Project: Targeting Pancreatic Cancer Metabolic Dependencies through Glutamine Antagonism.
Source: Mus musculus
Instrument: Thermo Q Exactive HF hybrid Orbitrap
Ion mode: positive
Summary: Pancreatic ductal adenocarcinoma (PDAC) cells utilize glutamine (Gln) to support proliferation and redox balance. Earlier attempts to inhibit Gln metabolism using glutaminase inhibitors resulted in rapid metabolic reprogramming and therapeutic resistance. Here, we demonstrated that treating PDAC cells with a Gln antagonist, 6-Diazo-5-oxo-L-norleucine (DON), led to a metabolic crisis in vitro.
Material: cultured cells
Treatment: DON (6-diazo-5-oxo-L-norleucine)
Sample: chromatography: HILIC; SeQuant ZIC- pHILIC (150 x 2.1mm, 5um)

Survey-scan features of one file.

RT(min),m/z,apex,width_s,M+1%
9.69,447.159,1.0e5,37,-
9.69,212.828,4.6e4,42,-
9.69,121.885,4.3e4,15,-
9.69,746.567,3.6e4,21,-
9.69,169.076,3.5e4,15,-
9.71,170.117,3.3e4,23,-
9.73,130.213,1.5e5,13,-
9.73,121.910,1.4e5,6,-
9.73,78.020,1.3e5,9,-
9.73,214.169,8.1e4,6,-
9.73,244.079,5.2e4,14,-
9.73,207.097,4.4e4,15,-
9.73,269.110,4.2e4,11,-
9.73,160.181,4.1e4,49,-
9.75,130.185,2.1e5,5,-
9.75,212.039,2.0e5,19,-
9.75,121.867,1.4e5,10,-
9.75,121.889,1.2e5,10,-
9.75,160.133,1.1e5,14,-
9.75,78.031,6.2e4,6,-
9.75,121.933,4.9e4,14,-
9.75,121.966,4.3e4,23,-
9.75,128.071,3.4e4,61,-
9.75,199.623,3.3e4,10,-
9.78,121.890,1.6e5,6,-
9.78,121.911,1.3e5,9,-
9.78,78.021,1.1e5,15,-
9.78,446.167,9.5e4,66,-
9.78,78.009,8.8e4,9,-
9.78,212.033,6.1e4,33,-
9.78,78.032,5.0e4,13,-
9.78,171.138,3.2e4,14,-
9.80,174.033,1.2e5,24,-
9.80,132.102,1.0e5,30,-
9.80,77.998,9.4e4,8,-
9.80,248.131,5.6e4,10,-
9.80,158.154,4.6e4,36,-
9.80,190.107,4.5e4,39,-
9.80,125.071,3.9e4,27,-
9.80,158.081,3.8e4,9,-
9.82,243.108,8.8e4,19,-
9.82,402.143,8.3e4,26,-
9.82,487.565,6.4e4,10,-
9.82,233.063,5.6e4,20,-
9.82,384.179,5.1e4,15,-
9.82,142.086,4.4e4,27,-
9.82,796.618,3.6e4,33,-
9.84,72.081,1.3e5,9,-
9.84,186.076,5.0e4,23,-
9.84,237.911,4.9e4,58,-
9.84,582.199,4.3e4,11,-
9.86,204.087,1.2e5,17,-
9.86,371.112,1.1e5,14,-
9.86,121.891,8.4e4,8,-
9.86,178.040,6.6e4,25,-
9.86,748.619,6.5e4,42,-
9.86,130.216,6.4e4,28,-
9.86,147.984,5.9e4,64,-
9.86,138.055,5.6e4,13,-
9.86,130.483,5.3e4,10,-
9.86,137.046,4.5e4,6,-
9.86,268.103,3.8e4,6,-
9.86,77.987,3.8e4,13,-
9.86,237.076,3.6e4,25,-
9.86,144.927,3.2e4,33,-
9.86,187.144,3.2e4,20,-
9.88,77.998,7.6e4,17,-
9.88,121.913,6.3e4,24,-
9.88,211.368,3.4e4,19,-
9.90,274.187,6.3e4,19,-
9.90,247.074,4.2e4,11,-
9.90,228.232,4.0e4,82,-
9.90,166.975,3.8e4,40,-
9.90,215.175,3.5e4,26,-
9.90,375.222,3.2e4,11,-
9.92,130.187,1.4e5,6,-
9.92,136.062,1.2e5,33,-
9.92,252.048,7.7e4,36,-
9.92,277.088,6.3e4,13,-
9.92,121.868,4.9e4,15,-
9.92,77.999,3.5e4,17,-
9.92,121.934,3.3e4,15,-
9.94,193.095,6.9e4,39,-
9.94,145.099,6.6e4,6,-
9.94,130.213,6.3e4,9,-
9.94,405.198,5.8e4,56,-
9.97,596.215,2.1e5,16,23
9.97,139.119,3.3e4,39,-
9.99,72.081,2.0e5,30,-
9.99,117.074,1.5e5,5,-
9.99,137.046,1.0e5,6,-
9.99,121.864,7.4e4,10,-
9.99,202.180,3.3e4,52,-
10.01,190.107,4.5e4,41,-
10.01,89.035,3.2e4,20,-
10.05,269.039,1.2e5,12,-
10.05,121.866,7.3e4,8,-
10.05,291.021,3.5e4,13,-
10.07,78.019,6.7e4,9,-
10.10,204.009,7.6e4,13,-
